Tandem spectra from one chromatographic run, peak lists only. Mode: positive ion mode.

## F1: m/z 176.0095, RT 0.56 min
95.0096|1.000
104.0133|0.437
116.0059|0.421
86.0034|0.299
76.9987|0.192
86.9953|0.132
77.9923|0.120
146.0066|0.116
125.0102|0.103
85.9824|0.078
98.9933|0.071
118.0022|0.055
154.9689|0.047
96.0042|0.042
91.8729|0.042

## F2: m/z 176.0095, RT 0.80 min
95.0101|1.000
116.0066|0.306
104.0143|0.297
86.0025|0.166
146.0070|0.134
95.9984|0.126
86.9948|0.090
107.0005|0.090
125.0175|0.080
115.9295|0.044

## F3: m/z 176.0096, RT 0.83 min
95.0098|1.000
116.0073|0.252
86.0040|0.184
146.0068|0.146
104.0111|0.063
110.0617|0.053
125.0090|0.051
91.9409|0.049
124.9542|0.047
95.9976|0.042

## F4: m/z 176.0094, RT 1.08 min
95.0073|1.000
104.0110|0.362
146.0056|0.354
86.0031|0.245
116.0048|0.235
77.9871|0.150
86.9908|0.118
107.9872|0.109
95.9986|0.106
125.0096|0.086
136.9988|0.067
76.9984|0.053
72.9914|0.050
100.9805|0.050
120.0082|0.043

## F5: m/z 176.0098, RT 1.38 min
95.0092|1.000
104.0166|0.556
86.0055|0.454
116.0068|0.301
96.0001|0.156
77.0039|0.147
125.0107|0.143
77.9898|0.137
105.0122|0.124
76.9885|0.114
146.0009|0.111
88.0002|0.107
78.9296|0.096
155.9376|0.089
100.9804|0.081
104.9502|0.055

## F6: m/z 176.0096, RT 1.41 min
95.0101|1.000
116.0045|0.444
146.0068|0.339
125.0113|0.331
86.0063|0.318
104.0147|0.186
95.1034|0.126
106.9935|0.111
86.0730|0.092
109.9891|0.091
78.9930|0.089
79.0264|0.080
95.9995|0.075
116.1210|0.070
76.9728|0.069
120.9626|0.063
117.0069|0.060
87.9212|0.056
149.1944|0.055
118.0530|0.054
147.0041|0.053
117.8462|0.047

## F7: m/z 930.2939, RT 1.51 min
163.0387|1.000
325.0913|0.593
164.0414|0.116
326.0954|0.069
457.1316|0.048
476.1052|0.043

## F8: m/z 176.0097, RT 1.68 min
86.0045|1.000
95.0088|0.844
116.0058|0.382
78.9943|0.220
104.0148|0.195
77.0004|0.195
107.0014|0.146
86.9933|0.144
145.9976|0.132
99.0072|0.099
118.9903|0.083
125.0125|0.062
80.1062|0.048

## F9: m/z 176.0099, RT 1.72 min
95.0091|1.000
116.0049|0.307
125.0101|0.264
104.0147|0.244
86.0033|0.192
77.9881|0.159
95.9998|0.155
85.9865|0.102
130.8606|0.084
76.9763|0.083
136.9596|0.078
147.0032|0.075
138.9929|0.072
86.9870|0.071
116.9821|0.063
76.9976|0.055
146.0091|0.055
155.0109|0.055

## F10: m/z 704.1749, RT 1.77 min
476.1086|1.000
163.0399|0.353
431.0901|0.155
338.0665|0.113
477.1086|0.096
329.0629|0.072
513.0960|0.053
177.0076|0.048
164.0420|0.041

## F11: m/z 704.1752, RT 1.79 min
476.1091|1.000
163.0382|0.657
431.0950|0.223
338.0670|0.149
97.0274|0.133
248.0432|0.112
477.1122|0.097
261.0139|0.091
302.0539|0.075
191.0267|0.074
395.0815|0.058
164.0413|0.057
303.0486|0.052
149.0244|0.047
321.0222|0.045
333.0442|0.045
127.0383|0.045
221.0340|0.042

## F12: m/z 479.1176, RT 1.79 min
479.1165|1.000
137.0769|0.113
317.0854|0.069
186.0301|0.045
285.0298|0.041
149.1363|0.039
171.1524|0.037
203.0212|0.032
185.0210|0.031
244.0514|0.030
169.0835|0.029
335.0477|0.028
257.0887|0.025
213.0773|0.025
254.0544|0.025
299.0756|0.020

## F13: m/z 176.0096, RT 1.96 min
95.0088|1.000
86.0045|0.534
104.0155|0.389
116.0055|0.301
125.0115|0.232
77.0003|0.131
146.0071|0.079
79.0239|0.074
77.9869|0.069
114.0176|0.061
126.0109|0.059
108.9909|0.057
95.9980|0.056
85.9515|0.052

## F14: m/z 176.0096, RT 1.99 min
95.0083|1.000
86.0030|0.598
116.0046|0.490
104.0144|0.361
107.0002|0.263
125.0093|0.178
146.0059|0.153
76.9992|0.070
108.0115|0.065
85.8745|0.061
109.9892|0.058
91.0762|0.054
108.9935|0.052
90.9832|0.045
88.0577|0.043
86.9961|0.040

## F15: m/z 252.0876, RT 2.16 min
163.0392|1.000
103.0198|0.207
135.0437|0.178
120.0189|0.086
234.0733|0.079
75.0203|0.058
207.1463|0.055
104.0212|0.048
246.0692|0.045
103.0530|0.045
136.0449|0.043

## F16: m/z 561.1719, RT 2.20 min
221.0427|1.000
310.0926|0.363
165.0544|0.266
163.0375|0.229
222.0486|0.092
234.0742|0.066
193.0514|0.063

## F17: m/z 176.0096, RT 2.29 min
95.0087|1.000
104.0142|0.468
86.0036|0.359
77.0007|0.231
146.0090|0.192
116.0071|0.132
107.0014|0.132
96.0016|0.126
125.0156|0.121
91.9697|0.064
118.9488|0.058
77.9883|0.043
108.0144|0.043

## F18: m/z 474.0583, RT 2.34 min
153.0183|1.000
361.0175|0.446
379.0358|0.387
127.0364|0.330
257.0548|0.229
467.0823|0.204
159.1195|0.182
232.0575|0.164
240.1181|0.161
207.0273|0.148
155.0282|0.143
295.0467|0.134
380.0441|0.128
403.0412|0.118
171.0270|0.113
121.0667|0.110
288.3509|0.109
119.0872|0.108
422.0190|0.107
440.0502|0.103
276.0691|0.099
439.1110|0.099
275.1920|0.098
147.0449|0.085
341.0397|0.083
325.9990|0.079
247.0923|0.077
315.0547|0.074

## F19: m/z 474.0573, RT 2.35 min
153.0166|1.000
361.0181|0.526
379.0330|0.408
421.0223|0.198
215.1371|0.120
157.0968|0.118
257.1993|0.115
248.1821|0.110
195.1365|0.109
367.1151|0.107
162.0937|0.097
422.0200|0.090
354.1206|0.089
154.0219|0.086
167.1039|0.081
283.2073|0.080
263.0003|0.079
265.1011|0.079
229.1496|0.074
269.1541|0.072
287.0580|0.072
121.1017|0.071
136.0751|0.069
450.0759|0.067
357.0918|0.066
280.0428|0.065
233.1509|0.065
263.0648|0.065

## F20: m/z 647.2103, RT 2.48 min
221.0441|1.000
324.1071|0.216
165.0540|0.171
222.0466|0.081
292.0809|0.059
325.1133|0.049

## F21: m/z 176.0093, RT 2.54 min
95.0096|1.000
86.0048|0.871
104.0158|0.319
116.0065|0.237
96.0052|0.153
146.0052|0.147
78.9043|0.076
137.0095|0.066
88.0021|0.066
99.9861|0.062
70.9818|0.058
97.9966|0.055
87.0033|0.049
118.0058|0.048
106.9981|0.046
89.9989|0.046
79.0203|0.043
120.0032|0.041
86.1106|0.040

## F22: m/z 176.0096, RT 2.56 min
95.0089|1.000
116.0059|0.652
86.0033|0.618
104.0138|0.417
76.9998|0.237
86.9932|0.140
107.0001|0.130
137.0052|0.081
116.9992|0.080
96.0039|0.055
108.0126|0.047
72.9914|0.042
108.9952|0.041
125.0103|0.041

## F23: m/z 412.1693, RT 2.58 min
130.0650|1.000
334.1550|0.153
131.0700|0.103
202.0927|0.059
351.0898|0.051
105.0425|0.047
276.0870|0.047

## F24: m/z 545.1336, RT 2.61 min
370.0821|1.000
333.0582|0.198
229.0479|0.168
213.0494|0.138
189.0537|0.115
425.0788|0.111
203.0704|0.106
371.0869|0.105
231.0630|0.079
259.0655|0.076
315.0178|0.064
371.0411|0.062
201.0566|0.061
284.0590|0.059
197.0632|0.056
280.9972|0.054
289.0310|0.053
351.0335|0.053
389.0632|0.052
295.0500|0.050
339.0491|0.048
298.0379|0.048
237.0340|0.046
245.0113|0.045
99.0465|0.044
217.0548|0.044
275.0483|0.043
204.0352|0.041

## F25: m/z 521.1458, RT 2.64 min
382.1052|1.000
243.0658|0.446
244.0714|0.444
137.0590|0.257
521.1473|0.247
383.1073|0.196
230.0565|0.139
259.0602|0.134
363.0854|0.127
367.0817|0.090
364.0964|0.088
503.1398|0.085
381.0999|0.085
347.0949|0.084
293.0821|0.077
231.0633|0.076
397.0896|0.075
379.0835|0.074
197.0610|0.068
198.0670|0.067
353.1023|0.065
275.0585|0.064
227.0699|0.064
213.0501|0.064
337.1099|0.063
151.0392|0.061
201.0561|0.059
225.0569|0.058

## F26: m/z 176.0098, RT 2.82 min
95.0095|1.000
86.0043|0.696
104.0138|0.475
116.0051|0.354
86.9958|0.256
77.9915|0.220
77.0017|0.204
95.9959|0.150
146.0069|0.141
109.9856|0.130
125.0108|0.111
118.9902|0.050
105.0162|0.048
137.0037|0.047
126.0027|0.046
95.0441|0.043
118.9438|0.043
147.0032|0.043
108.9908|0.041

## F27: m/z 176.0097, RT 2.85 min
95.0097|1.000
86.0045|0.578
116.0067|0.396
104.0149|0.336
86.9925|0.148
146.0073|0.146
107.0016|0.144
77.0001|0.123
125.0106|0.066
86.0580|0.065
95.9994|0.058
138.9720|0.057
87.9921|0.051
108.9811|0.050
98.9919|0.043

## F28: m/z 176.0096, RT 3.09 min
95.0083|1.000
104.0167|0.448
116.0055|0.238
86.0028|0.206
107.0000|0.182
146.0073|0.156
77.9860|0.115
125.0120|0.103
86.9863|0.060
103.9911|0.053
107.9954|0.052
97.9963|0.052
100.0143|0.047
72.9916|0.047
88.0032|0.045

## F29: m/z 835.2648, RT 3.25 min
351.0846|1.000
835.2549|0.334
352.0874|0.187
336.0602|0.128
308.0659|0.120
453.1523|0.114
761.1824|0.095
377.1009|0.094
309.0711|0.059
493.1852|0.049
337.0664|0.040
323.0873|0.040

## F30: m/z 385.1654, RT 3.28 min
191.0695|1.000
247.0953|0.439
161.0583|0.433
219.0993|0.182
192.0728|0.116
133.0639|0.070
367.1549|0.070
162.0629|0.068
248.1024|0.066
220.1040|0.059
105.0688|0.056
148.0518|0.048

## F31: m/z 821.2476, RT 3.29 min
351.0837|1.000
749.1512|0.651
365.1005|0.391
691.1091|0.347
673.0999|0.337
729.1544|0.327
674.0953|0.254
803.2349|0.244
747.1664|0.218
703.1400|0.216
367.1195|0.215
379.0836|0.207
307.0545|0.203
804.2380|0.193
787.2105|0.188
335.0552|0.184
692.1066|0.178
352.0870|0.174
805.2156|0.168
685.1307|0.167
731.1361|0.162
479.1715|0.147
621.1031|0.140
461.1557|0.131
308.0640|0.125
748.1786|0.123
603.0953|0.122
433.1584|0.115

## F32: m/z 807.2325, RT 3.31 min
367.1163|1.000
395.1138|0.847
368.1195|0.330
743.2135|0.287
733.1629|0.180
349.1049|0.171
670.1539|0.169
725.2061|0.157
789.2255|0.152
659.0803|0.134
585.0806|0.117
659.1392|0.110
641.0728|0.110
717.1464|0.098
413.1233|0.096
744.2413|0.093
632.0793|0.089
635.1730|0.089
715.1510|0.089
644.2553|0.088
613.0731|0.083
414.1309|0.081
726.2141|0.075
771.2100|0.073
350.1156|0.070
292.8043|0.068
137.0299|0.067
651.1476|0.066

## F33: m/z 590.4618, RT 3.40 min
536.4285|1.000
554.4341|0.761
518.4160|0.646
262.2538|0.579
537.4353|0.386
572.4430|0.295
555.4415|0.270
519.4178|0.256
280.2606|0.229
95.0886|0.201
107.0864|0.187
93.0699|0.185
147.1159|0.158
316.2778|0.150
298.2700|0.150
500.4017|0.149
119.0850|0.145
79.0524|0.127
537.3966|0.119
281.2623|0.117
263.2388|0.115
135.1167|0.112
573.4602|0.102
109.0654|0.094
136.1145|0.092
485.0851|0.088
462.3807|0.087
137.0955|0.084

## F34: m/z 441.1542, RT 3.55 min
441.1544|1.000
353.0669|0.704
354.0669|0.136
310.0458|0.131
325.0709|0.106
309.0403|0.080
338.0389|0.041
337.0689|0.041
309.0708|0.040
397.1305|0.035

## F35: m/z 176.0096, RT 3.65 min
95.0092|1.000
86.0027|0.486
116.0072|0.388
104.0142|0.152
125.0098|0.119
86.9937|0.099
107.9912|0.056
98.0039|0.052
137.1536|0.045
98.9870|0.043
134.9776|0.041
86.0616|0.041

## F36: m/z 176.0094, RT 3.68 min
95.0080|1.000
104.0140|0.330
86.0045|0.299
116.0045|0.184
86.9969|0.157
117.9996|0.072
89.0330|0.059
118.9892|0.058
109.1169|0.056
96.8612|0.054
94.9477|0.054
116.9954|0.051
77.9876|0.048
125.0125|0.046
108.0219|0.045
79.0229|0.042
77.9340|0.041
81.9946|0.041
146.0085|0.041

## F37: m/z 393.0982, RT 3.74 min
347.0903|1.000
393.0992|0.518
375.0843|0.320
332.0688|0.215
265.0478|0.184
348.0919|0.169
289.0482|0.164
247.0873|0.141
304.0656|0.132
303.0618|0.130
291.0694|0.109
319.0973|0.101
320.1057|0.095
317.0411|0.093
376.0893|0.090
301.0789|0.089
269.0672|0.087
189.0168|0.084
192.0782|0.072
236.0447|0.070
289.1149|0.069
258.0659|0.064
220.0877|0.063
129.0706|0.062
236.9061|0.061
347.0249|0.060
319.0511|0.060
231.0267|0.059

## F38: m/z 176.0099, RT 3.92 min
95.0092|1.000
86.0017|0.292
116.0059|0.291
107.0030|0.139
86.9923|0.137
102.0204|0.135
76.9975|0.113
117.0018|0.090
97.9942|0.078
118.0033|0.063
79.0216|0.052
113.8797|0.052
86.9482|0.048
146.0026|0.043

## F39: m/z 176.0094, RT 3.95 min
95.0099|1.000
86.0033|0.883
104.0139|0.474
125.0093|0.259
95.9964|0.244
146.0071|0.111
116.0060|0.104
118.9468|0.067
109.9853|0.044

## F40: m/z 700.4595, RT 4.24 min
700.4530|1.000
190.1208|0.551
138.0912|0.455
340.2275|0.266
328.2243|0.252
342.2452|0.242
562.3497|0.236
152.1076|0.230
165.0555|0.116
329.2289|0.085
204.1385|0.083
230.1478|0.076
148.1166|0.074
228.1383|0.072
151.1037|0.064
341.2331|0.064
267.1391|0.063
284.1999|0.063
492.2765|0.061
217.0831|0.057
478.2848|0.056
126.0900|0.054
203.1786|0.053
325.1230|0.053
169.1106|0.052
178.1293|0.052
311.1693|0.051
480.3213|0.048

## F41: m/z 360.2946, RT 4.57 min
79.0215|1.000
282.2799|0.485
265.2538|0.218
283.2820|0.084
170.1525|0.075
247.2414|0.055
121.0987|0.053
81.0179|0.049
109.1007|0.048
125.1011|0.045
135.1156|0.044
137.1329|0.040

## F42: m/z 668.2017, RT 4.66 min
464.1105|1.000
465.1141|0.235
466.1074|0.155
128.1427|0.086
116.0521|0.051

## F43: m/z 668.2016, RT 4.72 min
464.1086|1.000
466.1071|0.259
465.1086|0.178
116.0526|0.090
279.0391|0.068
172.1157|0.060
128.1412|0.052
345.1084|0.041

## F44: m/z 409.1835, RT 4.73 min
116.0535|1.000
172.1149|0.865
204.0891|0.497
128.1413|0.233
307.0579|0.233
173.1178|0.229
89.0421|0.151
296.0064|0.118
118.0662|0.095
391.2997|0.088
148.0248|0.080
118.0470|0.076
267.0254|0.073
117.0502|0.072
189.1634|0.066
149.0569|0.047

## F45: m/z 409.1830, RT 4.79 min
172.1161|1.000
204.0864|0.529
116.0524|0.493
205.0918|0.191
148.0239|0.080
173.1179|0.062
72.0435|0.045
128.1470|0.043
204.0464|0.041
130.0629|0.040

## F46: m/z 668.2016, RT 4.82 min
464.1094|1.000
465.1103|0.180
466.1061|0.132
128.1425|0.085
279.0374|0.083
116.0530|0.077
345.1075|0.049

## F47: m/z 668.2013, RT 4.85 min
464.1085|1.000
465.1109|0.199
466.1059|0.127
116.0519|0.063
345.1089|0.056
128.1427|0.050
279.0376|0.045

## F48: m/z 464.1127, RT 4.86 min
464.1106|1.000
128.1431|0.159
140.1423|0.119
227.0437|0.107
234.0603|0.092
198.0848|0.091
425.2589|0.090
159.0770|0.088
149.9338|0.086
202.0824|0.086
400.8109|0.077
231.0631|0.076
71.0874|0.075
345.1105|0.075
252.0815|0.070
333.2436|0.070
296.0454|0.068
167.9464|0.065
245.0366|0.064
217.0163|0.064
196.9851|0.063
189.0079|0.054
225.9970|0.052
116.0513|0.051
255.2308|0.049
279.0357|0.048
157.9512|0.046
309.1335|0.042

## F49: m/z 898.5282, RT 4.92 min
898.5248|1.000
328.2281|0.885
173.1335|0.595
218.1555|0.543
854.5306|0.526
855.5416|0.486
646.3804|0.374
215.1433|0.342
166.0868|0.335
162.0910|0.289
664.3972|0.267
329.2298|0.238
86.0976|0.237
708.3912|0.220
647.3902|0.208
119.0859|0.207
880.5043|0.202
220.1687|0.201
243.1371|0.186
647.4432|0.179
836.5197|0.167
690.3742|0.165
691.3895|0.164
121.0655|0.163
191.1437|0.162
105.0694|0.159
121.1039|0.157
856.5384|0.151

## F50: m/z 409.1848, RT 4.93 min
172.1160|1.000
204.0877|0.604
116.0532|0.539
351.0907|0.131
128.1437|0.120
173.1179|0.075
89.0413|0.061
127.1303|0.056
148.0229|0.054
117.0579|0.052
129.1450|0.051
84.9378|0.048
107.0859|0.046
72.0802|0.042
130.0683|0.042
166.9567|0.041
279.0477|0.041

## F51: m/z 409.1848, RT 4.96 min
172.1155|1.000
116.0537|0.703
204.0851|0.520
173.1185|0.081
128.1420|0.075
214.2554|0.074
71.0865|0.044
310.0878|0.040

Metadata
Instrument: Maxis II HD Bruker q-TOF
Study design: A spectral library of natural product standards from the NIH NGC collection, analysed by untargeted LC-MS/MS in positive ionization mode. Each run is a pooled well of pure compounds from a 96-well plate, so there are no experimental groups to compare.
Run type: standard
Material: 3-(2,3-dihydroxy-5-methylphenoxy)-5-methylbenzene-1,2-diol
Project: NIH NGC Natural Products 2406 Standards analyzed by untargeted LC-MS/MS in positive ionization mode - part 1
